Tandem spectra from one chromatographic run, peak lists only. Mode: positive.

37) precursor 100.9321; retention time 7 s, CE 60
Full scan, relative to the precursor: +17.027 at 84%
{"mz": [55.0186, 55.0551, 58.0659, 59.0499, 59.9311, 72.9378, 73.0403, 76.9337, 83.0133, 83.0497, 89.0026, 90.0013, 98.0078, 99.0069], "intensity": [4, 100, 5, 30, 49, 4, 5, 5, 4, 21, 52, 4, 49, 5]}

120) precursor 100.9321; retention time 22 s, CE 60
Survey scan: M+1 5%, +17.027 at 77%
{"mz": [55.0187, 55.0551, 56.0503, 58.0660, 59.0500, 59.9311, 73.0403, 76.9335, 83.0498, 89.0026, 90.0013, 90.9482, 98.0077, 99.0061], "intensity": [4, 100, 4, 12, 31, 60, 4, 4, 19, 31, 12, 4, 35, 5]}

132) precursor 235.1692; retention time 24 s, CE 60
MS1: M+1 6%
{"mz": [57.0707, 72.9378, 88.9183, 90.9484, 113.9640, 179.1072, 204.9007, 235.1685], "intensity": [89, 38, 7, 8, 10, 15, 8, 100]}

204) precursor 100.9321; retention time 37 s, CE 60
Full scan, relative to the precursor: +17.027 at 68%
{"mz": [55.0188, 55.0551, 56.9657, 58.0660, 59.0500, 59.9311, 59.9413, 72.0452, 72.9377, 83.0499, 89.0024, 90.0012, 98.0076, 99.0064], "intensity": [5, 100, 3, 16, 23, 46, 6, 4, 4, 20, 22, 3, 34, 6]}

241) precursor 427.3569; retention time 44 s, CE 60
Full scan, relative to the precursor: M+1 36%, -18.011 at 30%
{"mz": [64.4164, 74.6609, 76.6076, 81.7253, 92.3036, 94.1970], "intensity": [18, 20, 18, 24, 100, 29]}

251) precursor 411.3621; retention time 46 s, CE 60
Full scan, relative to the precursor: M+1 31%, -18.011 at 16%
{"mz": [51.3716, 69.4879, 73.7684, 74.8461, 126.2758, 182.1962], "intensity": [91, 89, 84, 93, 87, 100]}

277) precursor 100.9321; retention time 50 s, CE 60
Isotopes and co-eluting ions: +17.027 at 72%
{"mz": [53.0393, 55.0187, 55.0551, 56.9654, 58.0659, 59.0500, 59.9311, 72.9378, 76.9337, 83.0497, 89.0026, 90.0012, 98.0078, 99.0066], "intensity": [4, 6, 100, 4, 15, 27, 63, 4, 13, 29, 45, 6, 46, 6]}

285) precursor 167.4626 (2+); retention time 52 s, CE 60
{"mz": [55.9353, 67.9356, 72.9381, 80.9457, 90.9039, 113.9638, 116.9664, 120.4664, 120.9508, 126.9554, 131.9739, 143.9675, 144.9657, 149.9405], "intensity": [44, 22, 56, 30, 91, 23, 100, 25, 20, 20, 19, 35, 25, 37]}

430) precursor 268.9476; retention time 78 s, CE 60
{"mz": [146.0974, 192.9893, 220.9842, 241.0251, 248.9783, 258.9635], "intensity": [68, 79, 94, 67, 81, 100]}

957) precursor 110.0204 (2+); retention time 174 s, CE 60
{"mz": [55.9352, 72.9378, 77.9992, 87.0046, 87.5062, 88.0050, 90.9482, 96.0098, 97.0100, 98.5126, 113.9639, 131.9743], "intensity": [3, 20, 4, 100, 6, 2, 11, 24, 4, 5, 79, 29]}

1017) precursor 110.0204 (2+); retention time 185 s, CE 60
{"mz": [55.9353, 72.9378, 77.9993, 87.0046, 87.5063, 88.0049, 90.9482, 96.0098, 96.5111, 97.0101, 98.5125, 113.9639, 114.9664, 131.9743], "intensity": [2, 19, 4, 100, 6, 2, 10, 29, 2, 3, 7, 81, 2, 34]}

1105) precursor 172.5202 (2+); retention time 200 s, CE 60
{"mz": [55.9353, 68.9430, 71.9300, 72.9379, 89.9404, 92.0499, 107.9507, 113.9641, 125.9612, 130.9665, 148.0395, 148.9771, 161.0468, 162.0546], "intensity": [39, 17, 100, 89, 60, 23, 54, 23, 45, 35, 30, 76, 17, 35]}

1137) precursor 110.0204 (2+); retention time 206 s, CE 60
{"mz": [72.9378, 87.0046, 87.5063, 90.9482, 92.3038, 96.0098, 98.5125, 113.9640, 131.9743], "intensity": [21, 100, 6, 7, 3, 26, 6, 70, 26]}

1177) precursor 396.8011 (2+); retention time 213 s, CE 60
{"mz": [69.0706, 79.0549, 96.0812, 97.0653, 113.1076, 114.0916, 115.0949, 209.1647, 226.1910, 228.1591, 322.2483, 435.3320], "intensity": [20, 13, 23, 2, 7, 100, 4, 7, 3, 3, 3, 3]}

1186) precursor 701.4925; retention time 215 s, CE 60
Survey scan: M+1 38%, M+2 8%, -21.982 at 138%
{"mz": [77.9391, 77.9441, 92.3039, 701.4920], "intensity": [2, 5, 1, 100]}

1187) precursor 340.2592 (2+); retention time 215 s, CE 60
{"mz": [55.0551, 69.0706, 79.0549, 96.0813, 97.0653, 113.1076, 114.0916, 115.0949, 209.1647, 228.1591, 322.2486, 435.3325, 453.3427, 566.4283], "intensity": [4, 17, 13, 19, 2, 6, 100, 5, 6, 3, 4, 2, 3, 2]}

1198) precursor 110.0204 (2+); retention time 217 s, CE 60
{"mz": [55.9352, 72.9379, 77.9995, 87.0046, 87.5060, 90.9481, 96.0098, 98.5126, 113.9639, 131.9743], "intensity": [3, 20, 3, 100, 4, 10, 26, 7, 70, 27]}

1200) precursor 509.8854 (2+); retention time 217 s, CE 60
{"mz": [79.0549, 96.0812, 113.1075, 114.0916, 115.0948, 209.1648, 226.1912, 228.1593, 322.2476, 341.2426, 435.3315, 500.8786, 565.4439, 678.5239], "intensity": [15, 29, 6, 100, 4, 12, 5, 9, 6, 6, 4, 4, 5, 4]}

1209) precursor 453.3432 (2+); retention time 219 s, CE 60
{"mz": [69.0706, 79.0549, 96.0812, 113.1076, 114.0916, 115.0950, 209.1648, 226.1911, 228.1589, 322.2484, 341.2423, 435.3334, 549.4032, 566.4305], "intensity": [22, 16, 26, 7, 100, 5, 7, 4, 6, 4, 4, 4, 3, 3]}

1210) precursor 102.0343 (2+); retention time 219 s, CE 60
{"mz": [56.0503, 56.9656, 57.0707, 58.0660, 58.5054, 60.0451, 61.0404, 67.5106, 74.0608, 74.0972, 76.5158, 79.0184, 88.0237, 92.3022], "intensity": [5, 100, 2, 34, 4, 16, 29, 24, 9, 7, 34, 16, 18, 6]}

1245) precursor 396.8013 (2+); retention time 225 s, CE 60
{"mz": [67.0550, 69.0706, 70.0659, 72.0815, 79.0549, 81.0705, 87.0922, 88.0762, 91.0547, 93.0704, 96.0813, 105.1026, 114.0916, 379.2949], "intensity": [25, 21, 83, 10, 22, 15, 15, 36, 15, 10, 24, 14, 100, 16]}

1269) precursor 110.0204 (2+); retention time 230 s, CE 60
{"mz": [55.9352, 72.9378, 75.4967, 77.9994, 87.0046, 87.5061, 88.0049, 90.9482, 96.0098, 97.0101, 98.5126, 113.9639, 115.9641, 131.9743], "intensity": [3, 19, 2, 5, 100, 5, 3, 11, 21, 3, 6, 74, 2, 28]}

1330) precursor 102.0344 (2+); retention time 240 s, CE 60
{"mz": [56.0503, 56.9656, 58.0660, 58.5053, 60.0453, 61.0405, 67.5106, 74.0606, 74.0973, 76.5158, 79.0185, 85.5210, 88.0237, 90.5262], "intensity": [3, 100, 31, 5, 6, 11, 28, 4, 4, 20, 17, 3, 17, 3]}

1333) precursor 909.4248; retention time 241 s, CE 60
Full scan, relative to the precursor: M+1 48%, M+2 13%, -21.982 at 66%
{"mz": [65.0961, 143.8640, 198.9968, 643.2629, 909.4220], "intensity": [4, 5, 5, 70, 100]}

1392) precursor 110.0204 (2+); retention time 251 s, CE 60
{"mz": [55.9352, 72.9378, 77.9994, 86.5059, 87.0046, 87.5060, 88.0051, 90.9481, 96.0098, 97.0100, 98.5124, 113.9639, 115.9644, 131.9743], "intensity": [3, 19, 3, 4, 100, 6, 3, 9, 22, 5, 7, 72, 2, 31]}

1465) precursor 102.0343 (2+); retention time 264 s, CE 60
{"mz": [56.0502, 56.9656, 58.0660, 58.5053, 60.0452, 61.0404, 61.0486, 67.5106, 70.0133, 74.0608, 74.0971, 76.5158, 79.0185, 88.0237], "intensity": [3, 100, 36, 5, 9, 13, 3, 28, 2, 3, 5, 25, 18, 21]}

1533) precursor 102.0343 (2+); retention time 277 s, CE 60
{"mz": [56.9656, 58.0659, 58.5054, 60.0452, 61.0404, 67.5106, 74.0607, 74.0972, 76.5158, 79.0184, 85.5210, 88.0237, 99.5317], "intensity": [100, 35, 5, 8, 12, 24, 3, 5, 27, 16, 3, 25, 3]}

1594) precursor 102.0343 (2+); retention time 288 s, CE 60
{"mz": [56.0504, 56.9656, 58.0660, 58.5053, 60.0453, 61.0404, 67.5106, 74.0607, 74.0971, 76.5158, 79.0185, 85.5211, 88.0237], "intensity": [3, 100, 35, 4, 7, 10, 30, 3, 6, 21, 19, 2, 15]}

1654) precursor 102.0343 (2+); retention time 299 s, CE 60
{"mz": [56.9656, 58.0660, 58.5054, 60.0453, 61.0404, 61.0486, 67.5106, 74.0607, 74.0972, 76.5158, 79.0185, 85.5210, 88.0237, 90.5263], "intensity": [100, 42, 5, 9, 10, 3, 29, 4, 6, 23, 18, 3, 21, 3]}

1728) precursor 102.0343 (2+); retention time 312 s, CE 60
{"mz": [56.9656, 58.0660, 58.5052, 60.0452, 61.0404, 67.5106, 70.0133, 72.0816, 74.0607, 74.0971, 76.5158, 79.0185, 85.5209, 88.0237], "intensity": [100, 47, 4, 7, 10, 26, 3, 2, 4, 6, 17, 18, 2, 15]}

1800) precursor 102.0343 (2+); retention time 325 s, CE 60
{"mz": [56.0503, 56.9656, 58.0660, 58.5053, 60.0452, 61.0404, 61.0486, 67.5107, 74.0608, 74.0972, 76.5158, 79.0186, 88.0237, 99.5317], "intensity": [3, 100, 49, 7, 10, 12, 4, 31, 4, 8, 25, 20, 18, 3]}

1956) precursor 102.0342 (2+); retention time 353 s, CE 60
{"mz": [56.9657, 58.0660, 58.5054, 60.0452, 61.0404, 61.0486, 67.5106, 74.0608, 74.0972, 76.5159, 79.0185, 88.0237, 92.3021, 99.5317], "intensity": [100, 56, 4, 11, 13, 5, 28, 4, 8, 21, 17, 20, 2, 4]}

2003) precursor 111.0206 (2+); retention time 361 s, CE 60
{"mz": [57.9357, 87.0047, 87.5059, 88.0048, 88.5035, 89.0025, 97.0100, 98.0077, 99.5126, 113.9637, 115.9644, 116.9721, 117.9598, 133.9747], "intensity": [17, 11, 11, 82, 29, 24, 100, 17, 10, 13, 85, 26, 19, 27]}

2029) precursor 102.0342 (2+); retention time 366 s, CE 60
{"mz": [56.9656, 58.0660, 58.5055, 60.0453, 61.0404, 61.0485, 67.5107, 74.0608, 74.0973, 76.5159, 79.0185, 88.0237], "intensity": [100, 62, 4, 11, 13, 5, 26, 4, 7, 22, 23, 17]}

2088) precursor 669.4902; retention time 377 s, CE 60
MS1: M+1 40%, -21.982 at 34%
{"mz": [70.9542, 140.9028, 530.5948, 669.4903], "intensity": [1, 1, 1, 100]}

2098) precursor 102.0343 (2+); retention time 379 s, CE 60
{"mz": [56.0503, 56.9656, 58.0660, 58.5055, 60.0452, 61.0405, 61.0486, 67.5106, 74.0608, 74.0973, 76.5159, 79.0185, 88.0237, 92.3031], "intensity": [4, 100, 74, 5, 18, 19, 5, 30, 5, 11, 24, 23, 20, 4]}

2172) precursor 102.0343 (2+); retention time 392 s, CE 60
{"mz": [56.0503, 56.9656, 58.0660, 58.5054, 60.0452, 61.0404, 61.0486, 67.5107, 74.0607, 74.0971, 76.5158, 79.0185, 88.0238], "intensity": [4, 100, 74, 5, 16, 15, 5, 24, 5, 9, 18, 17, 18]}

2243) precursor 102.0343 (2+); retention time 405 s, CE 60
{"mz": [56.0503, 56.9657, 58.0660, 58.5055, 60.0452, 61.0405, 61.0486, 67.5106, 74.0608, 74.0972, 76.5158, 79.0186, 84.0813, 88.0238], "intensity": [2, 100, 82, 4, 17, 17, 6, 26, 5, 12, 22, 20, 2, 20]}

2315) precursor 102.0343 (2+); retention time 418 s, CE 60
{"mz": [56.0503, 56.9656, 58.0660, 58.5053, 60.0452, 61.0404, 61.0484, 67.5106, 72.0815, 74.0606, 74.0972, 76.5158, 79.0186, 88.0238], "intensity": [5, 100, 99, 6, 18, 18, 7, 29, 4, 7, 13, 22, 17, 17]}

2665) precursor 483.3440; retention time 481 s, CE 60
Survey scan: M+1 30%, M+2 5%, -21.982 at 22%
{"mz": [59.0501, 79.0548, 91.0553, 123.0446, 213.7628, 483.3457], "intensity": [2, 2, 2, 2, 2, 100]}

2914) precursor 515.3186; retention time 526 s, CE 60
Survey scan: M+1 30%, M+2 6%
{"mz": [59.0500, 91.0549, 95.0868, 105.0702, 146.0960, 176.1555, 263.9752, 281.0775, 397.8548, 457.0952, 472.1156, 497.3584, 506.0562, 515.3126], "intensity": [8, 15, 7, 13, 7, 10, 8, 7, 8, 8, 7, 10, 9, 100]}

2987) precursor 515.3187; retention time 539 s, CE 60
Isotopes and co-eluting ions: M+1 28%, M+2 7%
{"mz": [57.0705, 63.9758, 81.0703, 184.9913, 332.7374, 458.2481, 515.3169], "intensity": [2, 2, 2, 2, 2, 2, 100]}

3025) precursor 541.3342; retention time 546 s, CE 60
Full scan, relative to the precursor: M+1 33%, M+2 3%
{"mz": [59.0498, 84.0816, 364.1264, 541.3333], "intensity": [4, 5, 4, 100]}

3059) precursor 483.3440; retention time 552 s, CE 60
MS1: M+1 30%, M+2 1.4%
{"mz": [59.0501, 81.0704, 87.0444, 88.8605, 92.0645, 95.0862, 98.9846, 137.8202, 283.0273, 326.8082, 392.7835, 483.3439], "intensity": [1, 1, 1, 1, 1, 1, 2, 1, 1, 1, 1, 100]}

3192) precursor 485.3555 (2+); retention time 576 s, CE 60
{"mz": [71.0862, 73.0291, 73.0654, 80.0549, 85.1017, 87.0445, 89.0603, 92.3052, 121.1022, 133.0860, 177.1122, 219.1133, 219.8998, 329.3512], "intensity": [24, 30, 6, 4, 7, 22, 100, 6, 4, 38, 18, 4, 3, 3]}

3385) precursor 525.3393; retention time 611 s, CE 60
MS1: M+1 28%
{"mz": [57.0708, 67.0549, 73.0289, 89.0600, 204.9928, 214.0880, 289.9424, 505.2388, 525.3396], "intensity": [4, 2, 4, 3, 3, 3, 3, 3, 100]}

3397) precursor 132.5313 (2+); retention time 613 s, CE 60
{"mz": [88.0048, 89.0025, 89.5036, 97.0100, 97.5121, 98.0077, 99.0063, 100.5103, 107.0128, 109.5155, 115.9643, 117.9597, 118.9676, 135.9701], "intensity": [16, 100, 7, 13, 7, 91, 7, 33, 8, 10, 13, 67, 22, 20]}

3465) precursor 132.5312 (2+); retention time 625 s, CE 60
{"mz": [59.9311, 88.0048, 89.0025, 90.0010, 97.0101, 98.0077, 99.0063, 100.5103, 107.0128, 109.5156, 115.9643, 117.9597, 118.9676, 135.9700], "intensity": [9, 11, 94, 7, 13, 100, 7, 32, 9, 12, 15, 74, 25, 23]}

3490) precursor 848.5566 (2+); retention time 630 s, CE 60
{"mz": [133.0860, 156.1029, 225.6098, 278.3571, 309.2782, 310.2829, 323.2253, 1486.5560], "intensity": [24, 2, 2, 3, 100, 22, 3, 4]}

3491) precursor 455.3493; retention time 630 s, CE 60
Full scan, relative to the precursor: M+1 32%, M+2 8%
{"mz": [55.0551, 57.0640, 67.0548, 69.0706, 70.0659, 73.0294, 79.0548, 81.0704, 93.0704, 105.0704, 109.1011, 163.0930, 455.3497], "intensity": [2, 1, 3, 4, 4, 1, 3, 3, 2, 3, 2, 2, 100]}

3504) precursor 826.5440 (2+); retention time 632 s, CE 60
{"mz": [133.0862, 155.0699, 185.7973, 199.0966, 298.3312, 309.2780, 310.2824, 439.7026, 581.2219, 623.1846, 629.7755, 826.5500, 1147.8303, 1160.5035], "intensity": [21, 3, 2, 2, 3, 100, 16, 3, 3, 3, 4, 4, 4, 4]}

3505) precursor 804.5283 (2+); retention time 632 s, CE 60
{"mz": [111.0441, 133.0858, 157.4587, 177.9392, 226.3795, 270.7580, 309.2784, 310.2821, 423.7601, 1125.9379], "intensity": [3, 25, 2, 3, 3, 2, 100, 5, 3, 4]}

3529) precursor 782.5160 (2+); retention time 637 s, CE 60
{"mz": [111.0439, 125.0001, 133.0862, 184.0732, 221.1393, 222.5806, 285.7280, 309.2783, 310.2808, 327.1122, 484.0347, 867.8558, 946.7444, 1508.8463], "intensity": [5, 29, 27, 84, 3, 3, 3, 100, 5, 3, 4, 4, 4, 5]}

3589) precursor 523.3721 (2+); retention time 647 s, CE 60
{"mz": [73.0292, 85.1017, 87.0447, 89.0603, 91.0548, 92.3013, 92.3074, 93.0704, 95.0497, 103.0545, 121.0651, 133.0861, 165.0913, 177.1127], "intensity": [21, 29, 35, 100, 49, 7, 9, 28, 25, 8, 49, 33, 7, 8]}

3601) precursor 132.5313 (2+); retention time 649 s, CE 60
{"mz": [59.9310, 88.0048, 89.0025, 97.0100, 98.0077, 98.5084, 99.0064, 100.5104, 107.0129, 109.5156, 115.9643, 117.9597, 118.9677, 135.9700], "intensity": [8, 12, 100, 11, 78, 6, 7, 31, 7, 10, 12, 64, 21, 19]}

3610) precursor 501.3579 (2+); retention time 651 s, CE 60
{"mz": [71.0863, 73.0291, 85.1017, 87.0448, 89.0602, 91.0547, 93.0703, 95.0496, 103.0547, 121.0649, 133.0857, 165.0914, 289.2534, 373.2174], "intensity": [49, 18, 35, 32, 100, 44, 31, 31, 9, 58, 37, 7, 7, 8]}

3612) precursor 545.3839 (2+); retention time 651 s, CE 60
{"mz": [85.1019, 87.0446, 89.0602, 91.0548, 92.3046, 93.0705, 95.0497, 103.0546, 105.0700, 121.0650, 133.0860, 165.0909, 289.2524, 545.3837], "intensity": [27, 29, 100, 43, 11, 25, 25, 14, 11, 59, 43, 13, 10, 35]}

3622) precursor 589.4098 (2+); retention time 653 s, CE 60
{"mz": [85.1018, 87.0446, 89.0603, 91.0549, 92.3022, 92.3075, 93.0705, 95.0497, 95.0863, 105.0704, 121.0650, 133.0859, 177.1123, 589.4102], "intensity": [11, 31, 100, 68, 16, 11, 42, 14, 22, 15, 39, 47, 17, 44]}

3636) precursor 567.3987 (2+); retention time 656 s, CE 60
{"mz": [81.0705, 87.0445, 89.0602, 91.0547, 92.3054, 93.0703, 95.0497, 95.0859, 105.0701, 107.0859, 119.0854, 121.0653, 133.0860, 201.1629], "intensity": [33, 28, 100, 77, 24, 47, 33, 35, 39, 36, 39, 50, 59, 19]}

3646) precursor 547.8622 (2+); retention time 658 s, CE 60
{"mz": [79.0548, 81.0705, 85.1016, 89.0601, 91.0548, 92.3023, 92.3082, 119.0858, 121.0646, 133.0857, 657.3687, 901.5712, 909.5052, 910.4997], "intensity": [13, 13, 30, 59, 51, 17, 15, 13, 13, 33, 18, 15, 100, 37]}

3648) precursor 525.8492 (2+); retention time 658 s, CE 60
{"mz": [73.0291, 85.1018, 89.0602, 91.0547, 92.3051, 93.0702, 133.0861, 613.3378, 657.3646, 813.5262, 857.5598, 865.4794, 866.4768, 901.5762], "intensity": [31, 35, 67, 23, 44, 14, 29, 28, 23, 12, 13, 100, 33, 12]}

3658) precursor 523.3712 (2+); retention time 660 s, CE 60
{"mz": [73.0290, 85.1018, 87.0446, 89.0602, 91.0547, 92.3066, 93.0704, 95.0496, 103.0547, 119.0856, 121.0650, 133.0858, 165.0907, 177.1126], "intensity": [24, 28, 29, 100, 60, 7, 31, 37, 14, 5, 54, 45, 18, 6]}

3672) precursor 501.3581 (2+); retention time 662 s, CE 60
{"mz": [71.0861, 73.0291, 85.1017, 87.0446, 89.0602, 91.0548, 92.3008, 92.3073, 93.0702, 95.0495, 103.0546, 121.0649, 133.0859, 165.0909], "intensity": [43, 10, 36, 30, 100, 52, 18, 28, 25, 28, 10, 63, 43, 9]}

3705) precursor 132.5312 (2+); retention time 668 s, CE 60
{"mz": [59.9311, 88.0047, 89.0025, 97.0100, 97.5120, 98.0077, 98.5087, 100.5104, 107.0128, 109.5155, 115.9644, 117.9597, 118.9678, 135.9701], "intensity": [9, 10, 85, 13, 8, 100, 7, 29, 9, 11, 13, 73, 23, 20]}

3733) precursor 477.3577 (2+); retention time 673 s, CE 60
{"mz": [69.0706, 71.0863, 73.0292, 73.0657, 80.0552, 85.1017, 87.0446, 89.0603, 91.0548, 92.3019, 92.3075, 102.0682, 133.0859, 177.1117], "intensity": [4, 24, 30, 4, 4, 15, 14, 100, 3, 4, 4, 4, 48, 16]}

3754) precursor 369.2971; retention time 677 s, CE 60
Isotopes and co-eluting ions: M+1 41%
{"mz": [50.9607, 55.0552, 57.0196, 65.0772, 67.0550, 69.0708, 95.0855, 243.9436, 259.2433, 369.2973], "intensity": [5, 6, 4, 4, 9, 6, 6, 5, 6, 100]}

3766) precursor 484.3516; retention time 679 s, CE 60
{"mz": [55.0577, 59.0499, 59.9828, 87.0448, 122.1545, 187.0379, 321.2760, 331.2606, 332.2624], "intensity": [17, 79, 17, 100, 18, 21, 42, 29, 41]}

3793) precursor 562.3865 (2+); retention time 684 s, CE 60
{"mz": [81.0704, 83.0496, 85.1016, 87.0445, 89.0602, 92.3019, 95.0859, 99.0445, 111.0441, 133.0858, 155.0706, 283.2314, 283.2629, 284.2663], "intensity": [7, 8, 3, 14, 31, 4, 11, 14, 4, 15, 3, 3, 100, 14]}

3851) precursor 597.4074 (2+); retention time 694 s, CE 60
{"mz": [83.0498, 83.0862, 87.0446, 89.0602, 92.3032, 93.0703, 95.0859, 97.1017, 99.0444, 111.0445, 133.0860, 177.1116, 309.2782, 310.2819], "intensity": [8, 10, 22, 39, 7, 10, 15, 5, 24, 7, 22, 5, 100, 17]}

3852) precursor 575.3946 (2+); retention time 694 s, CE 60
{"mz": [81.0705, 83.0498, 83.0860, 87.0446, 89.0603, 91.0548, 93.0703, 95.0861, 99.0444, 111.0442, 121.1012, 133.0861, 309.2783, 310.2820], "intensity": [28, 10, 13, 18, 40, 8, 10, 20, 21, 8, 7, 23, 100, 17]}

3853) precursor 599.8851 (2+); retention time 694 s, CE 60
{"mz": [87.0446, 89.0602, 91.0546, 92.3064, 93.0703, 95.0859, 99.0444, 133.0859, 309.2784, 310.2815, 873.4632, 874.4688, 917.4669, 1049.6533], "intensity": [47, 43, 11, 12, 13, 14, 27, 16, 100, 12, 96, 32, 20, 10]}

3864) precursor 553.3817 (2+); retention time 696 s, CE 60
{"mz": [79.0548, 81.0705, 83.0497, 83.0862, 87.0446, 89.0602, 91.0585, 95.0860, 99.0444, 111.0443, 133.0860, 225.0430, 309.2784, 310.2816], "intensity": [14, 18, 11, 12, 24, 49, 9, 21, 29, 9, 21, 14, 100, 14]}

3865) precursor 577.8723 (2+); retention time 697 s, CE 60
{"mz": [81.0704, 83.0861, 89.0602, 92.3065, 93.0703, 95.0861, 99.0445, 309.2783, 310.2821, 829.4371, 830.4482, 873.4493, 917.5738, 961.5956], "intensity": [29, 14, 22, 11, 11, 20, 25, 100, 17, 89, 25, 18, 10, 10]}

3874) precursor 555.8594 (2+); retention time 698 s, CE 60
{"mz": [79.0548, 81.0705, 87.0446, 89.0602, 91.0588, 93.0703, 95.0860, 99.0447, 225.0426, 309.2782, 310.2811, 785.4122, 786.4108, 829.4314], "intensity": [18, 21, 16, 35, 17, 16, 17, 24, 16, 100, 14, 87, 25, 25]}

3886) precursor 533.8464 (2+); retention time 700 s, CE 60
{"mz": [79.0549, 81.0705, 83.0861, 89.0602, 91.0547, 93.0704, 95.0860, 99.0444, 309.2782, 310.2823, 741.3850, 742.3859, 785.4086, 1049.6528], "intensity": [24, 27, 19, 22, 14, 18, 27, 24, 100, 14, 98, 34, 32, 17]}

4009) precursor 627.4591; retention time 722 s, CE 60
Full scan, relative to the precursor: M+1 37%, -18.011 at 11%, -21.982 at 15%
{"mz": [51.5116, 52.8737, 54.5353, 75.8300, 92.3014, 92.3073, 104.3352, 104.9535, 627.4561], "intensity": [5, 4, 5, 5, 17, 15, 5, 7, 100]}

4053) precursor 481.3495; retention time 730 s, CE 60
{"mz": [55.0551, 67.0550, 81.8739, 154.1825, 156.1536, 191.1044, 329.2451, 481.3554], "intensity": [2, 2, 2, 2, 2, 3, 4, 100]}

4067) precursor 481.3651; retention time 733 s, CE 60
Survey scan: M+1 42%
{"mz": [54.0440, 191.1042, 329.2450, 481.3624], "intensity": [2, 3, 5, 100]}

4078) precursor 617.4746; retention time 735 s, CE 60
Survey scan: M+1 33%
{"mz": [54.9650, 55.9272, 67.0547, 81.0702, 107.9671, 151.9968, 213.0662, 215.9503, 218.9489, 223.9663, 319.2248, 321.2393, 521.0542, 572.6231], "intensity": [38, 36, 42, 48, 100, 44, 37, 37, 40, 44, 64, 67, 50, 55]}

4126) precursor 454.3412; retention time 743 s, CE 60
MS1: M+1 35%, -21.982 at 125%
{"mz": [54.9335, 59.0501, 73.0291, 77.0307, 81.0700, 84.9962, 89.0602, 111.9726, 172.0483, 305.2820, 314.1175, 415.0985, 446.4325, 454.3415], "intensity": [10, 15, 15, 12, 12, 13, 16, 14, 13, 15, 13, 12, 13, 100]}

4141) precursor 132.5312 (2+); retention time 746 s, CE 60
{"mz": [59.9310, 88.0048, 88.5071, 89.0025, 97.0100, 97.5121, 98.0077, 99.0062, 100.5103, 109.5155, 115.9642, 117.9597, 118.9676, 135.9700], "intensity": [10, 15, 8, 100, 15, 9, 97, 8, 38, 12, 14, 75, 26, 23]}

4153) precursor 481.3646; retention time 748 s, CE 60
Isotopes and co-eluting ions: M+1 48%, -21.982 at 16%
{"mz": [53.1071, 53.4850, 54.7844, 58.2305, 65.4753, 71.5282, 92.3071, 148.7237, 166.5392, 264.3338, 292.6332, 413.4683, 481.3644], "intensity": [6, 6, 6, 6, 6, 6, 12, 7, 7, 8, 8, 9, 100]}

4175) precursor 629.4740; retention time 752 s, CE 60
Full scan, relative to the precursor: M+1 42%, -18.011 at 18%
{"mz": [150.1655, 152.0138, 326.9966, 505.5924, 629.4738], "intensity": [8, 6, 7, 8, 100]}

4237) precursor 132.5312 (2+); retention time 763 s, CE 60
{"mz": [59.9310, 88.0048, 89.0025, 90.0012, 97.0100, 97.5121, 98.0077, 100.5103, 107.0129, 109.5155, 115.9643, 117.9597, 118.9677, 135.9701], "intensity": [8, 15, 100, 7, 14, 8, 90, 40, 8, 11, 13, 73, 23, 22]}

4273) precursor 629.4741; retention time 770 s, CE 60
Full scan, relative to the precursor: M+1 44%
{"mz": [91.0580, 326.9453, 343.9572, 611.4595, 629.4741], "intensity": [14, 7, 7, 14, 100]}

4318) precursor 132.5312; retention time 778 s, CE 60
{"mz": [59.9311, 73.0291, 88.0048, 89.0025, 90.0009, 97.0100, 98.0077, 99.0063, 107.0129, 112.0182, 115.9643, 116.9734, 117.9598, 118.9677], "intensity": [16, 6, 15, 98, 6, 15, 100, 7, 9, 7, 17, 6, 90, 38]}

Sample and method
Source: Rattus norvegicus
MS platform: Thermo Q Exactive Orbitrap
Dose: 100 mg/kg body weight
Health: CCl4-induced liver fibrosis
Material: feces
Time: 2 weeks
Sample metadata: treatment: 40% CCl4 + corn oil(Two times each week); sample source: Sily
Dataset: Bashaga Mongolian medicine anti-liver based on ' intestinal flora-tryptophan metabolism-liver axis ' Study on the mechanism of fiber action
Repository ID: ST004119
